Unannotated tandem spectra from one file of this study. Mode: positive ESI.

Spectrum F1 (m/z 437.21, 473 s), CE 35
LARGE (>25%): 344.99. SMALL (<25%): 309.09, 391.90, 362.45, 392.80, 408.69, 427.75, 419.00, 327.83, 309.90, 409.57.

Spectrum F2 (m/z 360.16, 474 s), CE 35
LARGE (>25%): 315.80, 359.90, 316.92, 315.13, 350.77, 299.86, 232.81, 342.07, 287.73. SMALL (<25%): 303.76, 214.81, 174.91, 332.84, 343.20.

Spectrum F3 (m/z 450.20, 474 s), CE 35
LARGE (>25%): 405.07, 390.97, 322.91, 441.48, 432.19, 321.93, 438.43. SMALL (<25%): 432.97, 406.00, 407.31, 324.06, 389.95, 393.96, 377.76.

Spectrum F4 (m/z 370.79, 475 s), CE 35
LARGE (>25%): 243.00, 306.96. SMALL (<25%): 353.10, 310.99, 296.68, 326.02, 314.97, 260.75, 283.81, 370.85, 326.93, 352.19, 351.11, 302.85.

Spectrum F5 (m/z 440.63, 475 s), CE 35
LARGE (>25%): 347.99, 422.65, 228.89, 431.00, 313.00, 348.99, 246.55, 312.12, 432.00, 440.94, 361.31, 330.85, 366.07, 376.90.

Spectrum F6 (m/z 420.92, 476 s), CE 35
LARGE (>25%): 330.99, 307.03, 403.01, 392.82, 346.99, 420.70, 411.16, 364.90. SMALL (<25%): 402.07, 345.97, 411.93, 328.13, 361.15, 377.11.

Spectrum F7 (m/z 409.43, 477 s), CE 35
LARGE (>25%): 294.25. SMALL (<25%): 351.84, 392.20, 391.16, 399.76, 147.07, 276.30, 365.09, 346.17, 369.95, 367.84, 128.90, 207.97, 282.08.

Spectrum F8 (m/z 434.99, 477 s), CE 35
LARGE (>25%): 307.04. SMALL (<25%): 378.85, 417.15, 308.09, 308.91, 426.02.

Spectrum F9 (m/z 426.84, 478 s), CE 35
LARGE (>25%): 240.85, 344.99, 214.93, 299.01. SMALL (<25%): 297.92, 258.77, 296.93, 232.70, 409.08, 405.87, 241.82, 307.12, 359.08, 309.07.

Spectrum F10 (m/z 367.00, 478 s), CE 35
LARGE (>25%): 240.80, 307.19, 310.78, 348.69, 366.96, 239.84, 258.86, 349.33, 328.94. SMALL (<25%): 322.54, 302.97, 309.09, 357.44, 295.17.

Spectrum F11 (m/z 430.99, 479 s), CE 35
LARGE (>25%): 303.07, 430.71, 413.09, 356.98, 316.14, 360.78, 320.78, 358.95, 359.90. SMALL (<25%): 370.70, 412.39, 257.10, 414.35, 245.80.

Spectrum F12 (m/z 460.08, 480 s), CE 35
LARGE (>25%): 404.71, 450.79, 346.01, 441.65, 395.94, 274.97, 459.74, 416.12, 451.56, 392.99, 415.05, 392.19, 332.83, 310.11.

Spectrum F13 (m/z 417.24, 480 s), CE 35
LARGE (>25%): 175.06, 399.25, 231.95, 216.13, 342.98, 353.89. SMALL (<25%): 254.13, 249.80, 356.85, 202.08, 289.04, 400.20, 352.79, 328.94.

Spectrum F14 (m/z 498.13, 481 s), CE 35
LARGE (>25%): 489.62, 488.75, 480.03, 371.02, 435.03, 388.89, 312.91, 481.22, 369.91, 435.91. SMALL (<25%): 437.98, 330.87, 357.17, 426.66.

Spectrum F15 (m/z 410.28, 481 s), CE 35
LARGE (>25%): 294.15, 295.35, 392.36, 400.47, 351.77, 401.51, 393.26, 391.46. SMALL (<25%): 345.90, 366.30, 367.17, 409.89, 224.95, 301.01.

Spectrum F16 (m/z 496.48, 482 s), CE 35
LARGE (>25%): 367.93, 368.89, 310.92, 487.27, 478.12, 385.42, 386.65, 479.36, 328.47. SMALL (<25%): 308.08, 345.60, 351.75, 427.90, 346.63.

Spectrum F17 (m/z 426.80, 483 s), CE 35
LARGE (>25%): 240.83, 344.98, 214.92, 298.92. SMALL (<25%): 298.01, 258.84, 296.87, 358.82, 408.23, 232.50, 405.92, 409.05, 307.11, 241.98.

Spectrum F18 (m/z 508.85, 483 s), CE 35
LARGE (>25%): 499.72, 381.12, 490.62, 345.00, 444.48. SMALL (<25%): 394.49, 500.43, 491.35, 359.02, 508.64, 214.85, 434.89, 464.52, 398.39.

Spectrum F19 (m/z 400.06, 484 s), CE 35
LARGE (>25%): 214.88, 232.67. SMALL (<25%): 382.22, 249.88, 325.88, 227.06, 272.14, 381.44, 393.72, 331.97, 391.08, 356.94, 355.80, 342.56.

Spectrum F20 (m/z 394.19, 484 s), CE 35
LARGE (>25%): 348.96, 385.31, 303.95, 309.01, 244.01, 366.91, 329.90, 351.02, 285.18, 376.07, 377.20, 378.77, 336.88, 284.08.

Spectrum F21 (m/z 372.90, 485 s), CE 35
LARGE (>25%): 242.92, 372.84, 260.59. SMALL (<25%): 354.70, 316.74, 228.67, 299.00, 355.49, 328.94, 315.09, 305.10, 285.92, 370.74, 309.14.

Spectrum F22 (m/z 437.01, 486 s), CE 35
LARGE (>25%): 345.01. SMALL (<25%): 308.99, 418.93, 408.89, 362.74, 310.05, 428.75.

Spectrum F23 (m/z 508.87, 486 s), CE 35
LARGE (>25%): 499.88, 444.67, 490.44, 381.11, 345.01, 380.26, 214.88, 491.19, 358.82. SMALL (<25%): 436.22, 398.27, 296.89, 448.06, 508.89.

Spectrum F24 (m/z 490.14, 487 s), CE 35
LARGE (>25%): 349.33, 340.25, 384.79, 480.58. SMALL (<25%): 471.46, 434.04, 417.87, 472.69, 445.94, 227.12, 444.85, 426.29, 343.30, 359.97.

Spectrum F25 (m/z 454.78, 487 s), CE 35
LARGE (>25%): 269.72, 344.98. SMALL (<25%): 287.72, 391.09, 243.01, 445.62, 260.71, 436.40, 287.08, 326.73, 454.77, 364.00, 394.08, 395.87.

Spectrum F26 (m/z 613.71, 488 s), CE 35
LARGE (>25%): 486.38, 551.54, 596.25, 358.11, 356.21, 605.12, 604.28, 485.27, 357.02, 595.33, 307.13, 355.11, 538.94. SMALL (<25%): 545.33.

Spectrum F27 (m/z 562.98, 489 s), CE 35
LARGE (>25%): 553.77. SMALL (<25%): 554.51, 545.10, 544.49, 498.49, 435.02, 489.30.

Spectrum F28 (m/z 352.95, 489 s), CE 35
LARGE (>25%): 224.85, 296.93, 288.81, 308.92, 314.89, 335.02, 226.03, 352.72, 347.14, 226.94, 244.70, 282.15, 228.92, 242.61.

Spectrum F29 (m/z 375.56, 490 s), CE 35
LARGE (>25%): 306.96, 310.94, 223.88. SMALL (<25%): 249.05, 269.93, 330.04, 346.88, 307.98, 239.92, 241.82, 282.94, 328.94, 314.96, 357.03.

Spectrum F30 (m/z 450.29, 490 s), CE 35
LARGE (>25%): 405.12, 391.14, 323.04, 321.95, 345.00, 377.66, 440.75, 406.00, 441.48. SMALL (<25%): 431.89, 340.82, 422.08, 375.57, 433.11.

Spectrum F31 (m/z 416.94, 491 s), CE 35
LARGE (>25%): 175.03, 399.30, 216.11, 201.98, 254.08. SMALL (<25%): 231.87, 398.39, 249.80, 353.95, 416.91, 407.48, 363.43, 342.96, 346.20.

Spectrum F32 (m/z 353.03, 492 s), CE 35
LARGE (>25%): 314.68, 289.00, 296.85, 224.72, 226.91, 334.90, 308.73, 347.14, 282.24, 352.70, 201.93, 296.24, 344.01, 242.68.

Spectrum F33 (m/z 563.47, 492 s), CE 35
LARGE (>25%): 554.33. SMALL (<25%): 545.52, 435.16, 544.90, 435.95, 498.96, 555.23, 490.65, 413.87.

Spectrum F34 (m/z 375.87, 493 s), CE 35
LARGE (>25%): 310.98, 307.03, 223.92. SMALL (<25%): 249.02, 300.93, 366.84, 311.92, 269.91, 308.00, 369.44, 375.92, 331.03, 328.92, 358.08.

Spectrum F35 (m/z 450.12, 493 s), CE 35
LARGE (>25%): 323.11, 431.87, 321.88, 405.69, 433.05, 450.46, 434.31, 392.96, 431.22, 379.22, 376.95, 405.01, 387.00, 385.68.

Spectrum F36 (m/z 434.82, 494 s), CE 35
LARGE (>25%): 307.06. SMALL (<25%): 378.74, 434.62, 417.14.

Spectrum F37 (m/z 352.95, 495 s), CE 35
LARGE (>25%): 296.65, 224.81, 314.82, 288.91, 309.06, 226.84, 226.02, 352.78, 347.34, 282.18, 334.99, 345.40, 341.09, 242.80.

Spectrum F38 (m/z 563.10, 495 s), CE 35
LARGE (>25%): 553.75. SMALL (<25%): 544.81, 554.57, 434.99, 435.81, 545.47, 489.66, 498.58.

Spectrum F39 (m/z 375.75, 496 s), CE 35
LARGE (>25%): 306.92, 310.96, 223.90. SMALL (<25%): 241.97, 248.98, 270.04, 308.13, 346.64, 328.79, 300.94, 239.95, 282.99, 312.05, 238.05.

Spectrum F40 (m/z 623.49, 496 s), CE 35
LARGE (>25%): 606.46, 605.74, 495.10, 344.24. SMALL (<25%): 434.96, 431.12, 307.10, 332.22, 604.99, 614.20, 326.18, 403.41, 235.14, 263.23.

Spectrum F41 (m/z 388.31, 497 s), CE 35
LARGE (>25%): 329.05, 360.91, 260.90, 258.03, 333.02, 359.77, 324.61, 343.95, 314.86, 369.89, 379.89, 278.00, 328.01, 376.43.

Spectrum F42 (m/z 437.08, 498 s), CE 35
LARGE (>25%): 345.04. SMALL (<25%): 309.10, 427.99, 419.08, 436.85, 409.13, 408.42, 419.98, 425.91.

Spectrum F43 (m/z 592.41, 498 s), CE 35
LARGE (>25%): 574.35, 408.21. SMALL (<25%): 321.23, 428.14, 355.30, 583.66, 410.14, 446.32, 234.07, 390.33, 582.75, 521.36, 341.22, 373.33.

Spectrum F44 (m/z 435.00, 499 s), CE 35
LARGE (>25%): 307.09. SMALL (<25%): 378.85, 307.99, 435.00, 308.91, 417.06, 390.89.

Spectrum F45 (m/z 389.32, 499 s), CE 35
LARGE (>25%): 329.00, 314.96, 388.96, 360.83, 345.00, 346.32, 260.92, 370.56. SMALL (<25%): 371.27, 361.79, 332.86, 315.83, 331.76, 243.03.

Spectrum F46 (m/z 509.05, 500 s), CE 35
LARGE (>25%): 499.79, 491.19, 500.61, 444.92, 381.00. SMALL (<25%): 345.05, 464.28, 398.20, 382.05, 488.89, 358.91, 434.57, 215.03, 490.25.

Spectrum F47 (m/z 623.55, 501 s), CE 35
LARGE (>25%): 606.39, 605.51, 344.27. SMALL (<25%): 495.12, 434.93, 431.17, 307.06, 332.13, 614.23, 263.16, 403.25, 326.22, 350.15, 235.08.

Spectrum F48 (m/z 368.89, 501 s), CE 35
LARGE (>25%): 368.95, 352.01, 295.07, 351.14, 200.83, 310.96, 242.90, 312.83, 219.80, 350.11, 340.79, 258.57, 218.86. SMALL (<25%): 300.05.

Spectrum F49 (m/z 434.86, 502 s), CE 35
LARGE (>25%): 307.08. SMALL (<25%): 378.85, 426.18, 308.91.

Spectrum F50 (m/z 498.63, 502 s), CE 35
LARGE (>25%): 489.62. SMALL (<25%): 480.11, 370.93, 435.07, 369.89, 424.89, 312.98, 498.79, 357.31, 434.06, 349.24, 481.26, 392.97, 453.03.

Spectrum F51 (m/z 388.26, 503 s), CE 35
LARGE (>25%): 378.86, 370.08, 258.02, 387.96, 259.93, 329.12, 314.18, 360.85, 260.96, 359.99, 314.94, 342.93, 328.46, 325.01.

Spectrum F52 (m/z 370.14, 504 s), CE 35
LARGE (>25%): 307.01, 363.38, 351.81, 242.99, 260.67. SMALL (<25%): 324.91, 342.76, 314.93, 242.20, 297.00, 311.99, 353.00, 325.91, 313.14.

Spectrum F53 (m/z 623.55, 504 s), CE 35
LARGE (>25%): 606.44, 605.42, 344.26, 495.02. SMALL (<25%): 434.95, 431.08, 307.11, 332.23, 403.09, 614.08, 263.12, 326.30, 350.24, 235.07.

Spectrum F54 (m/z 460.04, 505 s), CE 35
LARGE (>25%): 441.86, 450.43, 346.03, 333.04, 332.03, 452.00, 392.03, 444.87, 396.16, 386.13, 448.34, 416.15, 388.11, 367.64.

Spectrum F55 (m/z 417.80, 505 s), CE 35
LARGE (>25%): 342.85, 353.95, 400.26, 174.96, 399.13, 231.86, 417.95, 406.45, 409.07, 374.01, 344.09, 408.22. SMALL (<25%): 358.20, 389.93.

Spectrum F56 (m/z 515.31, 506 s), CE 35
LARGE (>25%): 498.38, 387.77, 257.13, 497.24, 175.11, 242.14. SMALL (<25%): 341.13, 370.08, 271.12, 274.24, 387.11, 368.28, 367.19, 382.41.

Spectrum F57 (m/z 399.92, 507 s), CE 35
LARGE (>25%): 214.76. SMALL (<25%): 232.65, 390.40, 381.08, 399.73, 271.95, 382.18, 226.97, 335.71, 326.03, 338.75, 354.84, 325.42, 391.32.

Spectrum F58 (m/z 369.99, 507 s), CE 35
LARGE (>25%): 363.49, 307.02, 351.78, 243.00. SMALL (<25%): 369.84, 313.01, 325.20, 300.33, 314.98, 295.28, 312.06, 357.67, 326.99, 260.02.

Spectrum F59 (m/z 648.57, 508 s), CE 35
LARGE (>25%): 630.53, 636.45, 567.60. SMALL (<25%): 639.00, 629.88, 411.17, 583.94, 520.93, 555.80, 324.15, 568.37, 573.76, 480.23, 498.08.

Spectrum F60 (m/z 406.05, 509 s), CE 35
LARGE (>25%): 361.90, 387.63, 350.83, 396.74, 332.09, 388.31, 360.92, 346.10, 379.13. SMALL (<25%): 405.83, 316.75, 397.81, 331.40, 363.79.

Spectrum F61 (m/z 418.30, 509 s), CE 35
LARGE (>25%): 406.30, 400.15, 232.94, 290.90, 409.00, 412.01, 174.97. SMALL (<25%): 250.71, 344.09, 325.81, 358.06, 373.92, 372.96, 354.02.

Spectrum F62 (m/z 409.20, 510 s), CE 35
LARGE (>25%): 294.24, 351.77. SMALL (<25%): 392.19, 391.20, 318.78, 390.30, 399.60, 364.08, 335.15, 365.01, 336.64, 147.09, 258.91, 400.28.

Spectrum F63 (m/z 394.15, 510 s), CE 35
LARGE (>25%): 376.26, 304.07, 338.44, 393.87, 350.23, 305.01, 352.83, 377.17, 349.03, 384.63, 385.46, 351.98, 286.08, 331.32.

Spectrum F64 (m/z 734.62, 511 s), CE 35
LARGE (>25%): 387.27, 599.38, 714.39, 258.23, 722.39, 715.21, 716.87, 671.01, 500.34, 606.93, 581.46, 600.29. SMALL (<25%): 454.67, 482.29.

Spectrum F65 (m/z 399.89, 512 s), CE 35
LARGE (>25%): 214.87, 232.85. SMALL (<25%): 399.92, 331.64, 335.56, 271.97, 325.91, 382.19, 390.12, 381.40, 384.22, 344.93, 393.74, 390.81.

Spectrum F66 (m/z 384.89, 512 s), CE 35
LARGE (>25%): 256.89, 274.63, 384.73, 366.97, 374.70, 328.25, 311.04, 341.00, 366.21, 257.89, 325.09, 370.59, 342.88, 367.87.

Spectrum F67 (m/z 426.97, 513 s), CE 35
LARGE (>25%): 345.00, 214.74, 298.80, 232.56, 241.92, 300.00. SMALL (<25%): 409.11, 296.81, 359.06, 306.90, 417.67, 353.03, 320.80, 240.83.

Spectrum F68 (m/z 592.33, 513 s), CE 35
LARGE (>25%): 574.32, 408.25. SMALL (<25%): 321.21, 428.19, 355.37, 410.16, 234.14, 583.45, 446.22, 582.77, 373.33, 390.25, 521.37, 341.19.

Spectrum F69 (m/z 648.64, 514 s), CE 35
LARGE (>25%): 630.63, 636.57. SMALL (<25%): 567.85, 630.03, 639.01, 520.91, 583.93, 324.07, 555.74, 411.20, 584.76, 556.85, 296.06, 573.75.

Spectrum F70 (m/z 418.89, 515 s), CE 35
LARGE (>25%): 406.63, 401.01, 400.10, 344.93, 243.13, 412.19, 409.99. SMALL (<25%): 291.05, 351.00, 409.35, 291.92, 329.00, 410.71, 300.36.

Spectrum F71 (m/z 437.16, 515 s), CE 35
LARGE (>25%): 344.96. SMALL (<25%): 309.09, 419.02, 392.02, 362.82, 436.84, 429.21, 408.58, 395.82, 347.03, 428.16.

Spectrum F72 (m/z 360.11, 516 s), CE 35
LARGE (>25%): 315.93, 359.84, 316.75, 350.93, 214.90, 300.03, 233.01, 341.97, 232.18, 342.95. SMALL (<25%): 304.00, 288.02, 290.79, 286.06.

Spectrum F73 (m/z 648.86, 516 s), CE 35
LARGE (>25%): 630.65, 636.56, 567.83. SMALL (<25%): 556.98, 411.22, 639.70, 555.95, 324.06, 583.86, 520.97, 480.15, 498.22, 584.50, 638.83.

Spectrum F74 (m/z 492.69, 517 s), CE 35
LARGE (>25%): 364.03, 307.01, 474.24, 365.00, 472.31, 475.29, 428.52. SMALL (<25%): 344.94, 449.96, 447.83, 448.92, 347.15, 483.05, 452.06.

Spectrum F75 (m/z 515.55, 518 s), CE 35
LARGE (>25%): 498.41, 257.13, 497.65, 387.78, 175.00, 242.06. SMALL (<25%): 387.16, 341.10, 271.14, 274.32, 496.86, 369.84, 382.30, 385.33.

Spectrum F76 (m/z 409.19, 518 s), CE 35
LARGE (>25%): 294.18, 351.80. SMALL (<25%): 392.18, 399.79, 408.94, 364.97, 391.18, 318.67, 367.90, 345.98, 349.11, 276.18, 146.91, 335.01.

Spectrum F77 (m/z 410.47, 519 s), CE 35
LARGE (>25%): 295.26, 400.96, 393.16, 294.05, 408.83, 351.94, 392.19. SMALL (<25%): 224.84, 366.80, 207.85, 281.95, 368.86, 382.11, 296.58.

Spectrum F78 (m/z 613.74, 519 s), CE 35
LARGE (>25%): 551.66, 604.65, 486.33, 358.19, 357.19, 485.38, 356.04, 596.11, 595.42, 596.74, 307.17. SMALL (<25%): 355.12, 543.51, 545.89.

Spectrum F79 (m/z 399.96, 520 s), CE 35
LARGE (>25%): 214.87, 232.56. SMALL (<25%): 325.76, 390.99, 272.01, 382.16, 381.44, 296.76, 390.09, 356.86, 331.03, 226.95, 250.36, 339.05.

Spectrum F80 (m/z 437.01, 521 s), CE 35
LARGE (>25%): 344.98. SMALL (<25%): 308.99, 419.09, 362.79, 427.98, 436.88, 361.92, 408.83.

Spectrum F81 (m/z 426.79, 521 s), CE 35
LARGE (>25%): 240.93, 214.84, 345.06, 298.88. SMALL (<25%): 297.84, 258.86, 358.74, 296.92, 408.28, 232.73, 299.89, 409.17, 306.99, 308.01.

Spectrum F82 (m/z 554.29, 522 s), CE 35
LARGE (>25%): 545.01, 413.28. SMALL (<25%): 340.42, 471.32, 489.93, 404.36, 535.99, 227.07, 325.25, 355.09, 448.89, 425.76, 439.92, 490.71.

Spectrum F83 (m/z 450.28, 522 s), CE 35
LARGE (>25%): 404.99, 390.98, 345.07, 323.02. SMALL (<25%): 432.70, 408.52, 441.04, 323.99, 322.03, 441.95, 340.78, 406.23, 439.22, 359.85.

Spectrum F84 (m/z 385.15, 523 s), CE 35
LARGE (>25%): 256.86, 376.52, 257.96, 367.02, 384.93, 342.18, 375.83, 274.70, 329.16. SMALL (<25%): 379.38, 320.94, 310.75, 340.97, 359.78.

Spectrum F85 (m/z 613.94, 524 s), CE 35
LARGE (>25%): 486.54, 604.68, 551.67, 485.69, 356.99, 358.13, 356.07, 595.59, 543.70, 545.84, 596.47. SMALL (<25%): 355.11, 549.64, 605.61.

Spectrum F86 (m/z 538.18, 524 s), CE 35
LARGE (>25%): 520.08, 519.43. SMALL (<25%): 299.86, 529.06, 298.82, 282.16, 410.02, 528.33, 352.89, 281.11, 477.27, 351.88, 464.11, 474.83.

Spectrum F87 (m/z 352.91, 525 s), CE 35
LARGE (>25%): 224.68, 314.84, 308.80, 347.20, 288.98, 296.85, 352.89, 342.78, 242.69, 334.99, 225.87, 226.82, 341.32, 282.18.

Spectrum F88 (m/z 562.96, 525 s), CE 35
LARGE (>25%): 554.09, 553.46. SMALL (<25%): 544.73, 435.05, 489.68, 545.71, 498.54, 435.91.

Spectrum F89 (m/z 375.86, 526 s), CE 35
LARGE (>25%): 310.99, 307.04, 223.88, 269.91. SMALL (<25%): 249.00, 308.02, 311.91, 328.88, 301.06, 346.83, 366.33, 241.85, 283.07, 318.45.

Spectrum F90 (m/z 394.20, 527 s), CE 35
LARGE (>25%): 393.90, 351.05, 377.13, 385.22, 384.34, 321.75, 303.89, 376.00, 366.87, 244.01, 352.01, 380.09, 308.35, 338.88.

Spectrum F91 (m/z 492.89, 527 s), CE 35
LARGE (>25%): 307.11, 474.77, 364.93, 483.18, 344.85, 483.92, 418.88, 402.27, 492.71. SMALL (<25%): 448.91, 482.16, 449.67, 358.38, 428.66.
